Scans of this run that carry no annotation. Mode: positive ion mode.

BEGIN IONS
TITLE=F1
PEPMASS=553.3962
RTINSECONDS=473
115.963 20
120.085 21
147.113 17
172.105 19
189.172 14
203.183 23
205.162 16
209.104 18
224.889 20
234.109 14
243.123 17
260.144 16
263.216 25
264.194 20
283.834 13
296.115 14
296.235 14
313.180 100
314.182 15
314.190 17
315.206 20
329.260 14
331.731 15
346.186 15
358.925 19
393.964 14
417.303 14
462.205 15
496.303 16
521.303 20
533.336 16
550.631 30
551.353 40
551.392 15
551.595 15
553.401 31
END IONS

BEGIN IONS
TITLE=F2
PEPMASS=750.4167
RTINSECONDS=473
147.113 6
189.051 5
206.793 7
225.140 7
256.076 7
265.198 6
272.088 5
295.128 7
333.072 6
335.060 6
387.217 7
447.136 11
488.178 6
489.216 6
509.968 7
549.368 5
631.435 7
632.409 7
637.292 5
653.301 9
653.348 8
655.322 8
656.332 6
692.430 6
693.231 5
693.350 32
694.349 9
695.354 12
709.379 100
710.385 42
710.491 7
710.923 6
711.387 49
712.377 35
713.359 6
728.485 5
END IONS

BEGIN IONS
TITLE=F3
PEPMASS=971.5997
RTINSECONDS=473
197.104 26
260.099 20
260.176 20
261.101 22
315.163 28
315.206 23
329.175 20
329.244 38
369.218 27
385.242 24
399.267 23
425.219 20
493.284 25
538.397 21
589.328 23
626.413 21
636.490 20
661.404 22
677.380 27
677.416 38
703.396 20
721.427 23
859.445 32
872.539 27
882.505 22
896.513 23
897.502 83
898.506 70
916.499 23
938.587 100
939.607 39
940.588 28
941.559 24
944.120 22
968.325 24
969.652 23
END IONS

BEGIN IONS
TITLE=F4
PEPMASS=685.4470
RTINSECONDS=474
107.007 3
107.966 3
111.082 3
157.122 3
167.205 3
181.078 3
199.098 3
219.180 3
258.180 3
276.134 3
294.173 3
313.188 5
327.165 3
360.318 3
403.158 3
429.284 3
437.163 3
440.235 3
452.061 3
452.361 3
456.149 3
488.222 4
497.294 3
509.236 3
519.262 3
523.299 3
524.995 3
556.345 3
569.320 3
583.342 7
584.349 3
599.402 3
680.083 3
683.433 5
683.768 4
685.437 100
END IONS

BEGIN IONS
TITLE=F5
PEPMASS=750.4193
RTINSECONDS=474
116.051 4
158.091 5
184.979 5
205.062 4
208.931 4
291.204 4
295.147 4
315.103 4
316.076 5
387.202 6
425.285 4
443.314 4
445.114 4
521.220 5
532.013 4
632.459 4
654.322 4
655.317 5
679.679 5
691.440 4
693.349 20
693.619 4
694.356 10
695.349 13
696.354 7
696.398 4
697.367 4
709.283 5
709.382 100
709.492 6
710.385 60
710.892 4
711.374 42
712.380 19
713.389 5
747.032 4
END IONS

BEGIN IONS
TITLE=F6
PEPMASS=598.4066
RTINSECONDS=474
102.094 59
122.093 47
133.084 34
144.070 36
148.114 45
173.072 36
175.107 34
177.117 45
184.893 40
190.131 38
190.166 38
227.208 39
273.060 32
307.229 56
312.331 40
340.361 82
344.193 41
374.313 38
552.367 39
553.302 36
565.352 33
569.358 39
594.690 46
595.393 100
596.389 65
END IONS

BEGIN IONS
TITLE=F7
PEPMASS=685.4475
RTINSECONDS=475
107.083 51
130.154 47
157.067 42
171.135 51
184.890 82
197.976 44
214.952 48
217.043 46
219.177 74
227.124 50
238.770 62
243.110 40
245.016 57
253.072 44
269.788 50
329.246 59
339.259 44
384.134 49
385.207 48
397.265 43
408.486 40
496.284 47
498.265 46
523.964 40
527.451 56
574.671 43
583.344 100
591.554 55
610.908 40
634.203 43
636.124 40
646.901 43
657.412 46
661.992 47
673.348 47
680.063 46
END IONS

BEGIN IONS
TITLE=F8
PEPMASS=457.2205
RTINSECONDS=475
56.025 7
107.085 6
114.837 7
117.053 7
133.100 6
135.109 7
140.037 7
142.059 12
142.076 12
143.080 7
147.056 7
153.062 7
160.074 6
170.077 7
170.103 7
174.087 10
182.089 6
194.090 8
196.088 18
198.103 7
211.114 12
213.056 7
217.086 7
218.094 6
219.090 15
229.078 14
231.097 16
244.091 7
246.055 8
246.103 100
247.108 32
308.189 6
309.119 7
336.139 9
440.187 7
455.330 7
END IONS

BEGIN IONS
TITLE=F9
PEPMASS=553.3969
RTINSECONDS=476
122.093 27
124.091 21
132.987 24
133.088 19
144.075 28
184.894 23
189.147 24
199.096 18
214.118 18
214.958 19
243.905 19
253.170 18
279.155 46
294.183 22
298.143 24
303.910 18
313.187 52
314.186 19
327.194 26
378.262 19
478.099 19
485.254 19
495.386 21
497.274 25
499.273 21
510.391 26
520.835 25
525.291 18
526.688 18
527.373 23
531.155 18
546.088 18
550.633 31
551.328 100
551.665 18
END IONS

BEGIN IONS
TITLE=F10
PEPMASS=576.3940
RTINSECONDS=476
105.003 64
126.032 76
126.865 75
133.091 69
144.070 95
156.078 97
177.109 90
178.117 64
183.070 100
186.947 63
205.165 66
226.944 76
240.964 64
259.111 76
275.103 73
305.184 66
331.177 75
373.220 64
388.174 83
418.906 92
444.358 63
505.340 68
533.369 64
537.356 86
538.349 61
538.434 66
568.846 75
569.368 75
573.431 90
574.383 83
574.489 100
END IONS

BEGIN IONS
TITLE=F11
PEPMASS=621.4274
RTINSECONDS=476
76.072 63
130.989 47
133.081 47
178.902 43
184.887 48
199.138 56
207.171 47
235.087 49
240.952 47
251.037 53
264.204 41
301.230 58
309.318 43
340.345 63
341.378 57
375.272 52
401.126 47
411.150 68
450.272 43
455.185 43
487.791 43
498.767 53
522.626 47
539.749 57
556.293 51
562.082 63
583.324 47
584.811 44
591.360 42
605.303 52
611.100 48
618.430 74
618.829 62
619.408 49
619.441 100
619.909 47
END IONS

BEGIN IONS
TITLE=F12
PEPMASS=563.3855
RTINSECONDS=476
133.088 35
163.148 42
184.893 41
221.150 36
233.138 61
257.106 38
258.311 39
266.149 39
272.199 37
302.132 45
338.413 33
341.051 39
343.223 42
348.951 44
357.148 34
359.133 59
370.211 39
373.201 58
411.303 32
429.333 36
473.358 37
478.325 46
481.281 35
485.368 35
511.605 40
521.384 41
528.288 33
532.362 53
532.840 35
538.672 45
548.514 33
560.503 61
560.545 40
561.401 100
561.523 34
561.875 34
END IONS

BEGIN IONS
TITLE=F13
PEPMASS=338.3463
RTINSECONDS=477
76.965 17
91.050 15
93.070 19
97.070 17
97.105 15
98.989 13
111.118 20
114.087 19
116.106 18
121.098 17
121.948 16
122.108 24
137.130 22
139.111 14
139.127 15
175.126 15
177.162 15
178.090 14
193.203 11
194.106 17
197.115 17
212.128 13
214.992 19
215.127 11
224.102 13
236.882 18
240.041 25
256.261 100
257.266 37
257.940 11
283.130 18
308.119 15
310.131 13
310.232 14
323.170 19
338.347 13
END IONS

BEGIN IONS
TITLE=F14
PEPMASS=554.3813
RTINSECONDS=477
107.091 20
115.961 20
117.087 25
117.962 20
129.991 24
132.082 23
173.150 20
222.139 22
295.167 22
306.740 19
313.183 39
392.980 19
405.358 16
428.290 17
441.221 23
444.798 21
457.336 21
465.931 18
480.429 24
497.314 18
525.272 17
547.130 18
551.322 100
551.828 17
552.319 85
END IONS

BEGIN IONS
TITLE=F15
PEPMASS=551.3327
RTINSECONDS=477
106.068 49
115.964 64
115.981 60
116.964 48
117.959 52
136.122 57
144.077 51
174.126 53
177.114 78
181.895 59
184.895 100
185.171 45
213.184 51
230.112 45
249.136 49
265.185 51
291.822 65
298.335 48
313.202 62
368.291 49
393.217 45
407.200 53
413.267 45
419.211 64
420.243 52
435.309 45
441.798 45
443.310 59
498.282 76
510.377 55
549.820 47
END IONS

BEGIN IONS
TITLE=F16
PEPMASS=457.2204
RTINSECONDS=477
98.124 16
114.098 23
135.121 22
142.067 19
145.101 16
161.093 17
184.890 17
193.098 20
196.088 18
197.095 21
208.129 17
210.083 17
211.111 31
217.166 20
218.082 16
219.093 16
221.082 20
223.042 15
230.083 17
231.097 28
242.146 15
243.939 15
244.093 28
244.188 16
246.101 100
247.103 25
248.122 28
275.110 15
282.186 16
309.164 19
318.241 17
337.147 16
414.267 17
454.381 18
455.327 15
455.370 16
END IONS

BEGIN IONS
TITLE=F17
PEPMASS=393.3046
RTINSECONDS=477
60.938 22
81.006 38
149.023 100
150.024 42
184.884 14
185.893 23
187.118 20
192.984 19
201.046 17
215.176 17
223.125 32
229.192 21
236.138 21
237.158 25
241.075 19
252.180 21
254.286 17
265.033 19
281.177 23
282.163 27
282.276 22
291.126 11
291.153 19
307.176 21
313.181 32
319.183 28
331.162 16
333.201 23
361.149 26
372.681 23
374.243 31
391.199 5
391.250 13
393.299 52
END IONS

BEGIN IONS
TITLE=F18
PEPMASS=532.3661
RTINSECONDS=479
47.953 15
133.088 13
173.038 16
177.120 13
193.001 12
206.933 13
227.139 12
229.057 14
248.122 12
249.070 22
270.177 15
274.189 12
311.682 13
336.796 14
337.822 15
347.654 13
354.703 12
361.193 40
362.185 19
375.206 13
377.786 12
385.304 12
393.287 12
417.258 14
424.829 12
427.672 12
429.277 12
461.020 12
473.319 12
474.328 12
474.379 13
487.900 12
495.212 12
495.302 100
496.304 20
507.284 12
END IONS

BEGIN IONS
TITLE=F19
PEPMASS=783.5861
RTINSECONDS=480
124.092 4
170.056 4
189.026 4
207.048 4
210.129 5
218.053 5
226.941 4
236.974 5
277.309 4
281.167 8
301.142 11
302.151 5
357.731 4
382.010 4
388.731 4
389.889 4
393.296 100
393.418 5
393.887 5
394.223 4
394.298 16
395.256 4
395.303 6
413.266 53
414.265 29
415.288 5
431.265 4
432.274 7
465.265 4
473.293 4
496.316 4
627.429 5
629.374 4
670.453 4
780.044 4
780.188 8
END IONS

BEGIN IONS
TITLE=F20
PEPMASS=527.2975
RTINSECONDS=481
170.991 26
175.083 23
177.159 20
178.125 20
184.896 25
238.219 23
241.873 21
252.879 19
268.169 19
271.211 22
284.827 17
310.271 17
321.127 21
324.872 22
352.289 24
361.149 22
363.183 26
365.204 19
371.173 25
399.071 22
407.167 21
417.192 22
417.221 19
446.071 24
471.217 20
487.289 23
494.318 23
524.492 20
524.852 25
525.290 21
525.305 17
525.322 27
525.337 19
525.375 29
525.413 21
527.296 100
END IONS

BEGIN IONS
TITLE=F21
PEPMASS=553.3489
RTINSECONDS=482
119.958 60
129.995 63
135.107 64
163.105 45
184.887 56
226.971 58
228.088 62
240.859 47
242.186 42
268.162 42
274.756 46
276.107 45
282.286 42
288.280 49
298.353 54
303.143 46
331.238 53
356.204 58
416.652 49
420.100 54
432.205 45
437.216 42
443.204 44
453.767 42
473.375 53
483.418 45
511.388 44
535.372 47
550.548 49
550.628 59
551.174 59
551.321 100
551.449 47
551.505 50
551.631 49
553.343 59
END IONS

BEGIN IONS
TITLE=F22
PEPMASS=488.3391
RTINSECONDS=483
119.081 56
189.024 78
201.193 72
212.145 50
226.147 52
235.050 73
235.215 47
249.186 62
291.112 100
307.703 66
313.195 50
318.795 52
320.233 47
330.301 50
344.326 69
347.171 75
399.287 47
404.269 55
408.164 58
412.333 52
419.277 47
434.217 52
449.293 64
450.276 73
470.457 61
483.344 47
485.306 45
485.393 58
485.793 69
486.223 66
486.482 52
488.345 52
END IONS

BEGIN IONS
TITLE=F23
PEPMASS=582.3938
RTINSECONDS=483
44.991 3
68.971 3
70.034 3
107.054 3
107.076 9
122.097 100
123.068 3
123.094 19
124.088 45
125.068 3
125.088 5
126.090 3
195.078 3
202.871 3
226.171 3
291.113 4
297.882 3
344.740 4
347.177 6
371.250 3
470.228 3
582.401 7
END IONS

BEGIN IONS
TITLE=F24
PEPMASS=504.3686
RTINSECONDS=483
76.098 19
110.879 21
132.087 30
141.011 23
147.120 21
159.023 18
165.042 21
191.139 19
205.031 21
231.088 18
235.053 74
236.050 24
250.187 17
258.029 23
276.160 21
277.147 25
282.845 19
291.111 59
335.975 18
347.174 100
348.172 70
371.250 19
380.099 20
403.240 35
404.105 19
421.223 21
443.275 35
449.259 20
460.311 20
461.255 18
464.290 20
466.408 18
483.323 27
501.356 18
502.340 21
502.375 25
END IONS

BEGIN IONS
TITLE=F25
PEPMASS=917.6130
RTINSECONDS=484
184.890 3
235.051 15
236.056 3
291.114 37
292.119 12
293.116 2
347.176 100
348.180 28
349.181 4
403.238 49
404.240 11
405.242 6
459.299 23
460.307 7
END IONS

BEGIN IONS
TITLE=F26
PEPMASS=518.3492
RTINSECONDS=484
147.119 2
235.052 27
236.055 5
291.113 15
292.116 4
347.176 36
348.180 7
403.237 2
404.250 3
481.283 100
482.291 2
END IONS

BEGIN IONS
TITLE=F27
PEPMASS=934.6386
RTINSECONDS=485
291.113 4
347.176 12
348.180 3
403.238 7
459.302 9
460.304 2
481.284 100
482.286 11
END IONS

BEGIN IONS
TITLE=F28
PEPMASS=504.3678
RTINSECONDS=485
86.100 29
105.070 28
107.087 24
133.097 24
143.934 24
149.026 30
168.939 24
177.958 24
184.890 26
202.171 26
220.904 21
221.221 28
227.075 28
235.053 58
236.050 43
259.137 21
261.065 26
291.111 54
292.118 21
305.003 24
321.139 29
331.144 22
342.066 31
347.182 100
348.178 28
359.208 22
374.185 24
377.187 29
393.176 24
404.237 24
443.272 39
460.168 36
483.326 25
501.323 31
501.384 29
502.373 41
END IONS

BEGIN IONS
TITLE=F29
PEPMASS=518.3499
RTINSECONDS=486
95.897 12
120.985 9
130.156 9
158.968 7
181.979 7
184.890 13
185.128 7
207.856 9
214.179 7
218.085 8
227.769 7
235.049 15
236.055 8
245.218 7
266.116 8
287.112 9
290.891 8
291.113 17
292.121 7
313.082 8
318.216 11
341.193 9
344.976 7
347.178 37
349.181 10
367.718 7
403.250 9
404.229 7
429.770 9
464.304 8
469.102 7
481.284 100
515.448 7
516.401 13
516.546 8
518.343 11
END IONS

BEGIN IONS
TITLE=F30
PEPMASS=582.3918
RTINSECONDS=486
94.073 21
95.086 29
107.074 24
114.952 25
119.140 23
122.097 100
123.089 18
124.088 22
125.089 17
129.062 19
158.963 24
163.118 23
174.060 19
201.066 18
219.164 25
235.053 19
246.161 17
249.127 19
251.144 20
252.980 21
255.242 18
272.117 22
290.172 20
299.316 18
300.284 17
305.206 29
323.192 18
397.217 28
403.069 18
450.187 17
456.280 19
481.289 21
482.278 18
527.336 17
541.382 19
582.400 81
END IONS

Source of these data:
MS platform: maXis
Run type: standard
Dose: 10 µM
Extract: methanol
Data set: NIH Pharmacologically Active Library
